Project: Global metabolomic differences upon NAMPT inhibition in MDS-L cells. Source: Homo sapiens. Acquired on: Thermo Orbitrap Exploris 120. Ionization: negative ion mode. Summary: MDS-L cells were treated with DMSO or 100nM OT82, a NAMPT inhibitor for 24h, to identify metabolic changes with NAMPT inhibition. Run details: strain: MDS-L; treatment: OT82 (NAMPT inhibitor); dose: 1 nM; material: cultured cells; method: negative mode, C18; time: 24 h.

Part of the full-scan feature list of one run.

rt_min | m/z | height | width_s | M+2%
0.80 | 614.986 | 6.4e5 | 5 | -
0.80 | 442.993 | 5.5e5 | 6 | -
0.80 | 687.007 | 4.3e5 | 5 | -
0.81 | 469.029 | 2.0e7 | 11 | -
0.81 | 223.020 | 1.3e7 | 11 | -
0.81 | 551.032 | 1.3e7 | 8 | -
0.81 | 455.014 | 7.3e6 | 11 | -
0.81 | 537.017 | 5.2e6 | 11 | 4
0.81 | 345.016 | 5.0e6 | 6 | 2
0.81 | 99.006 | 3.7e6 | 9 | -
0.81 | 619.020 | 3.0e6 | 7 | -
0.81 | 306.026 | 2.9e6 | 11 | -
0.81 | 574.994 | 2.6e6 | 5 | 4
0.81 | 656.997 | 2.4e6 | 5 | -
0.81 | 403.000 | 2.2e6 | 7 | -
0.81 | 509.022 | 2.2e6 | 6 | -
0.81 | 492.990 | 2.1e6 | 6 | -
0.81 | 112.986 | 1.6e6 | 2 | -
0.81 | 212.090 | 1.6e6 | 2 | -
0.81 | 320.997 | 1.3e6 | 8 | -
0.81 | 130.087 | 1.2e6 | 2 | -
0.81 | 560.978 | 1.0e6 | 6 | -
0.81 | 724.984 | 8.5e5 | 5 | -
0.81 | 478.975 | 8.0e5 | 6 | -
0.81 | 396.972 | 7.2e5 | 7 | -
0.81 | 166.994 | 7.0e5 | 10 | -
0.81 | 389.030 | 7.0e5 | 11 | -
0.81 | 248.997 | 6.3e5 | 9 | -
0.81 | 762.961 | 6.0e5 | 4 | -
0.81 | 553.037 | 5.0e5 | 7 | -
0.81 | 524.996 | 4.3e5 | 6 | -
0.81 | 376.097 | 4.2e5 | 2 | -
0.81 | 141.017 | 9.4e7 | 11 | -
0.81 | 387.026 | 3.0e7 | 12 | -
0.81 | 633.035 | 7.1e6 | 6 | 5
0.81 | 715.039 | 3.8e6 | 6 | 6
0.81 | 821.003 | 1.3e6 | 5 | -
0.81 | 797.042 | 1.2e6 | 5 | 8
0.81 | 552.991 | 9.8e5 | 6 | -
0.81 | 731.013 | 9.8e5 | 5 | -
0.81 | 113.022 | 9.7e5 | 5 | -
0.81 | 634.994 | 7.5e5 | 6 | -
0.81 | 806.987 | 7.2e5 | 5 | -
0.81 | 697.998 | 6.6e5 | 4 | -
0.81 | 615.995 | 6.1e5 | 4 | -
0.81 | 84.991 | 6.0e5 | 12 | -
0.81 | 783.026 | 5.5e5 | 6 | -
0.81 | 888.990 | 5.1e5 | 5 | -
0.81 | 836.976 | 4.5e5 | 5 | -
0.82 | 903.006 | 8.6e5 | 5 | -
0.82 | 879.045 | 4.7e5 | 5 | -
0.82 | 567.006 | 2.3e6 | 6 | -
0.82 | 739.000 | 1.8e6 | 5 | -
0.82 | 649.010 | 1.6e6 | 5 | -
0.82 | 926.967 | 4.9e5 | 5 | -
0.82 | 702.970 | 4.7e5 | 4 | -
0.82 | 716.997 | 4.6e5 | 5 | -
0.82 | 649.989 | 4.2e5 | 5 | -
0.83 | 844.964 | 5.6e5 | 5 | -
0.83 | 627.976 | 4.4e5 | 5 | -
0.83 | 590.968 | 6.9e5 | 6 | -
0.83 | 471.034 | 6.0e5 | 11 | -
0.83 | 754.974 | 4.7e5 | 5 | -
0.83 | 142.020 | 3.9e6 | 11 | -
0.83 | 388.984 | 6.9e5 | 7 | -
0.84 | 709.979 | 4.7e5 | 4 | -
0.85 | 672.971 | 5.8e5 | 5 | -
0.86 | 508.964 | 4.4e5 | 6 | -
0.86 | 112.986 | 1.3e6 | 5 | -
0.86 | 156.991 | 9.2e5 | 8 | -
0.86 | 532.983 | 4.4e5 | 6 | -
0.87 | 328.984 | 9.5e5 | 7 | -
0.88 | 246.981 | 1.1e6 | 5 | -
0.89 | 232.966 | 4.2e5 | 6 | -
0.90 | 96.970 | 1.9e6 | 28 | -
0.90 | 130.087 | 9.2e5 | 3 | -
0.90 | 204.971 | 4.2e5 | 5 | -
1.03 | 134.895 | 4.3e5 | 22 | -
1.14 | 83.025 | 5.6e5 | 52 | -
1.19 | 217.003 | 8.7e5 | 25 | -
1.74 | 241.083 | 4.7e5 | 1 | -
1.74 | 235.974 | 1.4e6 | 52 | -
1.76 | 234.976 | 1.6e6 | 49 | -
1.76 | 236.971 | 6.3e5 | 49 | -
1.77 | 261.134 | 5.2e5 | 1 | -
1.78 | 353.049 | 2.3e6 | 1 | 4
1.78 | 168.989 | 1.8e6 | 1 | -
1.78 | 212.979 | 8.7e5 | 1 | -
1.78 | 215.129 | 5.9e5 | 1 | -
1.78 | 333.091 | 9.6e6 | 1 | 4
1.78 | 192.049 | 7.7e6 | 1 | 4
1.78 | 289.102 | 2.1e6 | 1 | -
1.78 | 415.095 | 4.4e5 | 1 | -
1.78 | 401.079 | 4.2e5 | 1 | -
1.79 | 221.082 | 1.1e6 | 1 | -
1.79 | 319.045 | 8.0e5 | 1 | -
1.79 | 314.534 | 5.6e5 | 1 | -
1.79 | 214.145 | 1.1e6 | 1 | -
1.80 | 417.213 | 4.2e5 | 1 | -
1.80 | 241.072 | 7.3e5 | 1 | -
1.81 | 248.080 | 4.6e6 | 2 | -
1.81 | 497.167 | 4.2e5 | 2 | -
1.81 | 149.061 | 9.7e5 | 1 | -
1.81 | 255.088 | 7.6e5 | 2 | -
1.81 | 171.103 | 5.2e5 | 4 | -
1.82 | 161.046 | 1.1e6 | 2 | 6
1.82 | 431.229 | 9.3e5 | 2 | -
1.82 | 179.057 | 9.1e5 | 2 | -
1.82 | 229.145 | 6.9e5 | 1 | -
1.82 | 273.127 | 5.0e5 | 1 | -
1.82 | 185.118 | 4.3e5 | 5 | -
1.82 | 228.161 | 1.3e6 | 2 | -
1.82 | 187.134 | 1.1e6 | 3 | -
1.83 | 285.134 | 4.4e5 | 2 | -
1.83 | 362.970 | 7.1e5 | 1 | -
1.83 | 318.980 | 6.9e5 | 1 | -
1.83 | 315.181 | 5.7e5 | 2 | -
1.84 | 331.140 | 5.7e5 | 3 | -
1.84 | 447.134 | 1.9e6 | 1 | -
1.84 | 299.044 | 1.9e6 | 4 | 11
1.84 | 329.161 | 4.9e5 | 4 | -
1.84 | 317.124 | 4.2e5 | 3 | -
1.85 | 243.160 | 2.4e6 | 2 | -
1.85 | 103.040 | 5.3e5 | 71 | -
1.85 | 317.161 | 4.2e5 | 3 | -
1.85 | 240.077 | 2.6e6 | 6 | 5
1.86 | 242.176 | 2.1e7 | 2 | 1
1.86 | 412.966 | 9.3e5 | 1 | -
1.86 | 368.977 | 6.2e5 | 1 | -
1.86 | 253.144 | 6.2e5 | 2 | -
1.86 | 201.150 | 4.9e5 | 2 | -
1.86 | 482.261 | 4.6e5 | 2 | -
1.86 | 310.164 | 4.3e5 | 2 | -
1.86 | 239.078 | 2.5e7 | 6 | 7
1.86 | 299.099 | 8.6e6 | 6 | 7
1.86 | 285.083 | 6.8e6 | 6 | 7
1.86 | 275.054 | 4.5e6 | 6 | -
1.86 | 221.067 | 7.5e5 | 6 | -
1.86 | 300.098 | 7.2e5 | 6 | -
1.86 | 286.083 | 6.0e5 | 6 | -
1.86 | 443.141 | 5.5e5 | 6 | -
1.88 | 277.051 | 1.6e6 | 6 | -
1.88 | 207.106 | 9.7e5 | 3 | -
1.88 | 78.919 | 5.2e5 | 2 | -
1.90 | 129.092 | 7.0e5 | 2 | -
1.91 | 165.041 | 8.1e5 | 2 | -
1.91 | 249.150 | 4.3e5 | 1 | -
1.91 | 265.148 | 1.4e7 | 2 | 4
1.91 | 297.153 | 8.3e6 | 2 | 6
1.92 | 215.165 | 1.1e6 | 2 | -
1.92 | 127.001 | 1.6e6 | 25 | -
1.92 | 213.150 | 1.5e6 | 2 | -
1.92 | 161.100 | 5.2e5 | 11 | -
1.92 | 293.176 | 1.4e6 | 2 | -
1.93 | 222.125 | 1.0e6 | 11 | -
1.94 | 311.169 | 2.1e7 | 2 | 5
1.94 | 279.164 | 1.5e6 | 2 | 4
1.94 | 207.106 | 1.1e6 | 9 | -
1.94 | 237.098 | 7.3e5 | 10 | -
1.94 | 379.156 | 4.3e5 | 2 | -
1.94 | 309.174 | 3.8e6 | 1 | -
1.95 | 221.121 | 9.4e6 | 11 | -
1.96 | 353.200 | 2.0e6 | 2 | 5
1.96 | 222.121 | 5.3e5 | 11 | -
1.97 | 325.184 | 1.8e7 | 2 | 5
1.97 | 141.017 | 4.4e6 | 32 | -
1.97 | 397.227 | 1.0e6 | 2 | -
1.97 | 421.227 | 5.7e6 | 2 | 4
1.97 | 293.179 | 4.1e6 | 1 | 4
1.97 | 149.061 | 6.1e5 | 3 | -
1.97 | 323.190 | 5.8e5 | 2 | -
1.97 | 441.253 | 5.3e5 | 1 | -
1.97 | 143.108 | 6.6e6 | 2 | -
1.99 | 339.200 | 1.0e7 | 2 | 5
1.99 | 293.176 | 5.9e5 | 2 | -
2.00 | 337.206 | 1.1e6 | 2 | -
2.01 | 473.283 | 2.0e6 | 2 | 6
2.01 | 417.211 | 6.3e5 | 2 | -
2.01 | 381.232 | 6.1e5 | 2 | -
2.01 | 132.868 | 5.8e5 | 17 | -
2.01 | 165.056 | 5.3e5 | 2 | -
2.02 | 270.207 | 7.8e5 | 2 | -
2.02 | 277.144 | 5.3e5 | 2 | -
2.02 | 436.343 | 5.4e5 | 15 | -
2.02 | 321.211 | 4.9e5 | 2 | -
2.02 | 223.798 | 4.5e5 | 7 | -
2.03 | 215.165 | 8.6e5 | 2 | -
2.04 | 489.278 | 4.9e5 | 2 | -
2.06 | 450.359 | 1.1e6 | 15 | 6
2.06 | 123.902 | 8.5e5 | 10 | -
2.08 | 818.592 | 8.2e5 | 12 | -
2.08 | 792.576 | 5.5e5 | 12 | 14
2.08 | 401.302 | 7.1e5 | 2 | -
2.09 | 239.060 | 9.1e6 | 2 | 10
2.09 | 223.028 | 3.3e6 | 2 | 11
2.09 | 240.059 | 1.5e6 | 2 | 7
2.09 | 78.919 | 6.4e5 | 12 | -
2.09 | 224.028 | 4.5e5 | 2 | -
2.10 | 819.595 | 4.2e5 | 10 | -
2.12 | 465.305 | 1.9e6 | 1 | -
